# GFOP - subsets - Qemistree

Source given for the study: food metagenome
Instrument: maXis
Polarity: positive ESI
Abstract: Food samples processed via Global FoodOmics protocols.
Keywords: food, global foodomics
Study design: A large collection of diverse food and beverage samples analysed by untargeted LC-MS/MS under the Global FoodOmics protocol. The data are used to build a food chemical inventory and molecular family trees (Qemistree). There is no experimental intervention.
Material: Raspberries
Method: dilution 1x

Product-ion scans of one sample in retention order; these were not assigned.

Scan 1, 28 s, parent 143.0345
113.0301 100
112.0221 25
126.0378 23
68.9990 14
114.0345 4
127.0384 2
115.0263 2

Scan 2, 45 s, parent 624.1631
622.0294 100
323.0746 11
540.0068 11
477.9901 4
558.0181 4
475.9943 3
393.9715 2
455.9878 2
185.0425 2
541.0100 2
324.0784 2
415.9734 1
413.9773 1

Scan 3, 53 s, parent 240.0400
139.0038 100
111.0079 62
129.0202 35
157.0511 20
68.9995 12
157.0147 11
120.0082 11
115.0413 9
140.0072 6
133.0516 6
185.0433 6
205.0063 5
177.0065 5
115.0047 4
87.0088 4
130.0260 4
140.9920 4
202.9874 4
133.0136 4
186.9943 3
162.9929 3
92.9919 3
158.9971 3
143.0057 3
147.0265 3
184.9779 3
112.0126 3

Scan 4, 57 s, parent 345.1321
345.1313 100
302.1252 51
327.1183 47
284.1146 41
259.1194 31
132.0456 25
194.0672 15
151.0625 14
285.1189 13
303.1249 12
328.1223 11
232.1110 9
134.0616 8
257.1043 8
242.0946 8
277.1271 7
195.0762 6
137.0480 6
136.0735 5
126.0667 4
231.0818 4
255.0886 4
230.0925 4
133.0473 3
150.0547 3

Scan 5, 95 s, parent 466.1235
97.0298 100
105.0348 80
127.0390 69
451.1197 69
267.0864 67
145.0496 41
347.0950 28
243.0528 26
433.1149 21
109.0285 19
85.0299 16
307.0781 16
281.0323 14
363.0609 13
268.0913 13
158.9966 13
329.0821 11
452.1246 11
234.0466 9
249.0751 9
219.0224 9
253.0356 8
189.0054 8
98.0328 8
231.0195 8
367.0866 7
347.0426 7
177.0045 7
170.9983 7
81.0351 6
235.0240 6
341.0512 6
237.0274 6
323.0406 6
106.0366 6
182.0349 6

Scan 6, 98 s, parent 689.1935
466.1243 100
243.0510 45
457.1218 28
467.1285 16
323.0433 16
376.0968 16
385.0994 11
448.1126 11
485.0929 9
105.0347 9
281.0338 9
315.0753 8
234.0477 8
383.0641 8
405.1051 8
252.0605 8
267.0843 8
341.0554 7
127.0396 7
231.0195 7
295.0563 6
97.0279 5
249.0766 5
309.0456 5
469.1317 5
470.1207 5
244.0535 5

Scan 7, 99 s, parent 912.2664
469.1323 100
267.0868 22
470.1355 14
466.1240 13
429.1414 5
249.0766 4
145.0502 3
268.0905 3
467.1271 3
471.1358 2
243.0517 1
430.1432 1
457.1223 1
105.0342 1

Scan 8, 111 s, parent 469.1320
469.1310 100
467.1910 56
259.0582 20
153.0183 15
451.1202 9
167.0346 8
231.0648 8
287.0551 7
149.0239 7
347.0912 7
305.0722 5

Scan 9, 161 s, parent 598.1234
449.0820 100
257.0449 56
431.0741 42
311.0535 41
483.0579 32
409.0910 31
127.0408 31
313.0658 31
450.0909 29
139.0384 29
279.0244 23
297.0385 23
291.0893 21
275.0571 20
271.0628 19
287.0533 19
247.0621 19
375.0390 16
123.0439 14
465.0511 14
135.0455 12
301.0750 11

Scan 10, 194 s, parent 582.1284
271.0618 100
287.0558 32
433.0923 26
272.0614 20
347.0443 16
147.0443 13
295.0592 13
431.0644 11
139.0382 11
313.0699 11
231.0645 10
449.0861 10
409.0891 10
329.0344 8
275.0583 8
434.0910 8
273.0656 8
297.0413 8
119.0478 7

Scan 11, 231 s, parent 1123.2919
273.0764 100
231.0652 97
409.0925 83
545.1465 61
561.1399 55
391.0835 35
425.0858 26
421.0942 25
546.1433 25
419.1121 24
543.1281 20
435.1068 20
243.0659 20
579.1435 19
527.1296 18
232.0698 18
697.1576 18
562.1431 18
151.0403 15
407.0770 15
289.0690 15
274.0829 15
123.0443 15
410.0952 14
427.1025 14
247.0625 14
393.0961 14
147.0456 14
245.0466 13
377.0974 13
245.0827 12
285.0774 12
563.1503 12
119.0528 12
107.0507 12
139.0394 12

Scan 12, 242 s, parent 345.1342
177.0914 100
137.0598 73
281.0794 22
163.0769 21
269.0797 20
151.0754 20
131.0489 18
175.0772 11
195.1022 11
183.0799 10
195.0903 10
210.0679 9
285.0779 9
178.0948 8
255.1013 8
223.0757 7
211.0831 6
253.0872 6
122.0367 6
138.0632 6
120.0793 6
282.0826 6
299.1360 6
297.1119 6
73.0309 5
315.1228 5
240.0804 5
103.0564 5

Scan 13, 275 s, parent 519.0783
303.0139 100
304.0147 18
437.3059 17
187.1469 12
185.1374 8
177.0555 7
455.3257 7
147.1230 7
145.1025 7
407.2859 6
201.1661 5

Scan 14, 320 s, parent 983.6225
437.3036 100
439.3212 45
455.3165 41
419.2941 38
391.2992 35
438.3134 33
187.1489 27
191.1791 27
465.3016 23
201.1656 22
203.1793 22
483.3114 15
409.3138 15
393.3123 14
456.3210 12
173.1314 12
203.1445 12
189.1643 12
191.1442 12
420.3013 12
235.1334 11
392.3041 11
421.3085 11
247.1708 11
163.1516 10
185.1326 10
440.3263 10
965.6082 9
466.3050 9
177.1667 9
922.6302 9
411.3287 9
219.1422 8
457.3293 8
231.1373 8
410.3162 7

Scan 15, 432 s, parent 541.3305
485.2644 100
104.1078 26
339.2888 21
486.2676 17
146.9820 12
86.0991 9
539.3221 9
504.3463 7
441.2379 4
184.0725 4
541.3297 3
511.7953 3
340.3018 3
212.0564 3
512.2953 2

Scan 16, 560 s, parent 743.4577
306.2800 100
337.2723 51
307.2806 25
148.9989 23
617.4526 17
184.0731 17
338.2790 13
603.5400 11
599.5085 8
618.4588 6
339.2866 4
308.2944 4

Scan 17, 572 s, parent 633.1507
633.1501 100
357.0687 19
355.0718 14
301.0612 11
223.0637 10
356.0732 9
361.0295 8
225.0641 8
224.0652 6
300.0607 6
287.0081 6
373.0993 5
285.0108 5
358.0680 5
299.0590 5
359.0255 4
167.0558 3
359.0725 3
207.0351 3
360.0330 3
227.0499 3
288.0056 2

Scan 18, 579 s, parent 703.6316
703.6333 100
384.3273 14
248.2392 13
262.2528 11
603.5336 8
401.3543 7
665.6000 5
502.4654 5
520.4719 4
280.2621 4
604.5400 4
263.2578 4
503.4608 3
575.5074 3
605.5533 3
339.2886 3
385.3304 3
521.4803 3
249.2380 3
184.0736 2
504.4834 2
666.5937 2
602.5144 2
266.2436 2
402.3529 2

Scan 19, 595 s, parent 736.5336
736.5338 100
482.3094 1

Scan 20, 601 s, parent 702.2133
355.0707 100
299.0622 49
359.0290 46
223.0636 35
285.0106 31
356.0695 27
225.0436 25
371.1025 24
429.0867 23
603.5348 21
297.0853 19
357.0707 15
360.0307 15
300.0627 11
601.5130 11
281.0533 11
604.5396 10
361.0276 10
372.1043 10
445.1184 9
431.0905 7
430.0907 7
549.4808 7
373.0888 7
167.0567 7
602.5157 6
342.0122 6
341.0196 6
286.0075 6
224.0636 6
301.0586 5
339.2892 5
384.3279 5
226.0462 4
600.5015 4
266.9966 4

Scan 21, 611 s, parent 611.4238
611.4243 100
283.2651 6

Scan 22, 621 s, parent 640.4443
640.4454 100
283.2635 6
311.2945 5
284.2705 5

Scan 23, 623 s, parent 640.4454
640.4459 100
203.0541 7
283.2627 6
311.2912 6
284.2674 5
637.4604 5

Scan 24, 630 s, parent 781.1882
184.0744 100
781.1868 48
597.4872 17
355.0718 7
598.4924 6
357.0703 5
778.5394 5
185.0795 4
356.0706 4
299.0629 4
779.5467 4
301.0593 3
125.0018 2
431.0900 2
285.0076 2
359.0341 2
360.0292 2
358.0654 2
361.0226 2
149.0443 2
599.4922 2
223.0671 2
225.0473 2
281.0526 2
373.0971 2
300.0693 1
167.0571 1
227.0408 1
149.0005 1
343.0211 1
282.0530 1
429.0947 1

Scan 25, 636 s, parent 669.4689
669.4642 100
282.2803 40
652.6235 36
573.4911 20
300.2919 17
653.6332 16
634.6159 12
264.2718 8
311.2906 8
386.3401 8
318.3020 6
574.4861 6
265.2567 6
270.2840 5

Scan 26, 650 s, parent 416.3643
151.0757 100
191.1080 18
152.0811 17
177.0923 16
416.3645 15
150.0682 7
123.0829 4
164.0838 3
80.9505 2
192.1121 2
173.0973 2
205.1230 2
124.0885 2
149.0952 2

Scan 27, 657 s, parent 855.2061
855.2045 100
283.0205 39
356.0703 24
355.0732 23
357.0701 20
299.0624 12
300.0634 11
360.0286 10
223.0632 10
359.0348 10
361.0295 9
301.0609 8
285.0107 8
431.0843 7
429.0893 7
371.0997 7
373.0996 6
167.0553 6
372.1003 6
358.0685 6
575.5015 5
284.0245 5
341.0235 5
767.4522 4
597.4875 4
447.1126 4
297.0853 4
576.5085 4
342.0223 4
281.0515 4
374.0848 3
286.0106 3
190.9027 3
282.0435 3
430.0891 3
225.0589 3

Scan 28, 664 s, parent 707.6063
707.6067 100
705.5870 2
563.5084 1
564.5146 1
203.0518 1
190.9043 1

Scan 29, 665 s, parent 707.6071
707.6071 100
705.5940 6
563.5049 1
564.5159 1
203.0580 1
705.5084 1

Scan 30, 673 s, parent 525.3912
522.5994 100
523.6010 56
525.3909 28
523.4335 8
190.9057 5
298.3497 5

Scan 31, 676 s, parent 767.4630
767.4597 100
323.1961 12
489.2401 6
487.2237 6
325.2141 5
465.2390 4
170.9821 4
595.4747 4

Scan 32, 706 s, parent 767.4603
767.4622 100
101.0730 9
489.2383 8
323.1978 7
325.2127 7
195.0050 6
706.6351 5
765.4315 5
216.0011 5
465.2516 5

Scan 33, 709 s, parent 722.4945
685.4352 100
686.4395 27
607.3939 13
551.3273 11
495.2683 10
663.4561 8
608.3965 6
552.3347 4
664.4579 4
597.4826 3
496.2731 3
598.4940 2
439.2018 2
687.4402 2
609.3953 1
553.3378 1

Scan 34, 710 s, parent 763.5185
101.0723 100
323.1968 7
102.0733 6
215.9995 6
325.2094 5

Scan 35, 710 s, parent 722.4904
685.4374 100
686.4407 29
597.4875 17
607.3945 16
551.3340 11
495.2657 6
608.3948 6
663.4537 6
148.9991 6
599.4936 4
496.2743 4
552.3314 4
575.5076 4
722.4803 4
295.8992 4
120.9684 3
598.4912 3
719.4687 3

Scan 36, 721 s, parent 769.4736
769.4769 100
767.4619 39
489.2393 15
325.2158 13
467.2527 10
170.9819 6
323.1979 5
560.5202 3
465.2340 3
487.2341 3
559.5163 3
490.2481 3
468.2506 3
173.9907 3
326.2152 3

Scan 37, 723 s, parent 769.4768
769.4764 100
767.4622 29
325.2136 14
489.2380 11
467.2538 8
170.9782 5
490.2424 3
487.2142 3
215.9976 2
326.2154 2
468.2528 2
559.5187 2

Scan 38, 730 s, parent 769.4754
769.4758 100
489.2384 13
325.2115 13
767.4619 11
467.2528 9
490.2401 5
170.9810 5
326.2178 3
468.2600 3
491.2462 1
323.1973 1
433.2129 1

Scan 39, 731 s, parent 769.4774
769.4765 100
325.2130 16
489.2362 14
467.2551 11
767.4569 8
490.2399 3
170.9803 3
326.2132 2
468.2580 2
433.2134 1
323.1957 1

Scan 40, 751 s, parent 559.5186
559.5178 100
87.9778 6

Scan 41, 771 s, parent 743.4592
148.9980 100
621.4839 90
743.4583 61
599.5058 52
622.4921 19
600.5112 16
467.2581 14
263.2368 8
619.4698 8
323.1989 7
465.2408 7
301.2127 7
639.4938 6
487.2176 6
151.1509 5
597.4946 5
167.0067 4
485.2599 4
95.0870 4
109.1048 4
137.1344 3
620.4814 3

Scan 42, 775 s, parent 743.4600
148.9976 100
621.4866 82
743.4588 77
599.5051 52
622.4892 24
467.2514 20
600.5101 16
465.2365 11
170.9794 9
301.2116 8
167.0070 8
619.4754 7
487.2178 6
639.5013 6
485.2679 5
323.1967 5
95.0850 4
488.2239 4
597.4995 4
109.1030 4
640.5032 4
81.0718 4
263.2382 4
443.2506 3
741.4435 3
183.0419 3
245.2302 3
